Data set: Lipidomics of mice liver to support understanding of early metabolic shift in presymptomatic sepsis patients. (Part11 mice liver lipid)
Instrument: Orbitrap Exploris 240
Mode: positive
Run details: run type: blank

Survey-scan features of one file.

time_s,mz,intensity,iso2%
1118,706.524,6.7e4,-
1118,741.544,5.7e4,-
1118,673.415,5.1e4,-
1118,704.780,5.0e4,-
1118,658.479,5.0e4,-
1118,299.062,4.8e4,-
1118,536.166,4.8e4,-
1118,803.589,9.0e4,-
1118,673.494,8.7e4,-
1118,691.507,6.9e4,-
1118,794.080,6.0e4,-
1118,565.855,6.0e4,-
1119,777.235,9.8e4,-
1119,1008.729,8.1e4,-
1119,1100.813,6.1e4,-
1119,311.929,5.2e4,-
1120,760.225,1.1e5,-
1120,735.537,8.5e4,-
1120,477.302,6.9e4,-
1120,934.027,6.7e4,-
1120,799.588,6.4e4,-
1120,953.042,6.3e4,-
1120,583.879,5.4e4,-
1120,876.318,4.6e4,-
1120,1020.698,9.3e4,-
1120,769.564,8.1e4,-
1120,786.576,7.4e4,-
1120,309.227,5.6e4,-
1120,834.613,5.0e4,-
1120,372.102,4.8e4,-
1121,897.666,1.2e5,-
1121,914.347,7.5e4,-
1121,777.071,7.4e4,-
1121,491.309,6.4e4,-
1121,861.632,5.7e4,-
1121,529.414,4.9e4,-
1122,839.624,1.5e5,-
1122,759.672,1.0e5,-
1122,1042.771,9.3e4,-
1122,767.063,9.0e4,-
1122,765.062,6.4e4,-
1122,798.930,5.9e4,-
1122,584.359,5.8e4,-
1122,343.132,5.2e4,-
1122,818.595,8.9e4,-
1122,1063.785,7.0e4,-
1122,445.346,6.8e4,-
1122,663.166,6.6e4,-
1122,672.527,6.0e4,-
1122,775.066,5.5e4,-
1122,379.917,5.3e4,-
1122,792.576,4.9e4,-
1122,322.210,4.6e4,-
1123,856.305,1.1e5,-
1123,726.532,1.0e5,-
1123,779.577,9.1e4,-
1123,952.705,7.5e4,-
1123,478.844,6.6e4,-
1123,895.665,5.5e4,-
1123,1021.701,5.4e4,-
1123,774.901,5.4e4,-
1123,603.454,5.3e4,-
1123,536.166,5.2e4,-
1123,743.678,5.1e4,-
1124,790.588,1.1e5,-
1124,824.604,8.7e4,-
1124,714.526,7.5e4,-
1124,1188.379,6.2e4,-
1124,1091.744,6.0e4,-
1124,734.529,5.9e4,-
1124,259.916,5.4e4,-
1124,485.388,5.2e4,-
1124,357.147,1.0e5,-
1124,898.667,6.9e4,-
1124,983.717,5.6e4,-
1124,363.310,5.0e4,-
1125,670.242,6.1e4,-
1125,934.682,5.6e4,-
1125,821.603,5.3e4,-
1125,267.132,5.0e4,-
1126,760.226,9.3e4,-
1126,784.575,6.5e4,-
1126,705.521,6.1e4,-
1126,728.659,5.9e4,-
1126,933.361,5.2e4,-
1126,743.046,5.0e4,-
1126,299.062,4.9e4,-
1126,607.960,7.2e4,-
1126,587.869,4.8e4,-
1127,760.056,7.4e4,-
1127,981.597,5.9e4,-
1127,466.374,4.8e4,-
1128,772.566,1.4e5,-
1128,830.607,1.0e5,-
1128,768.564,8.5e4,-
1128,710.520,8.4e4,-
1128,769.897,7.4e4,-
1128,406.389,5.4e4,-
1128,723.582,5.0e4,-
1128,796.085,5.0e4,-
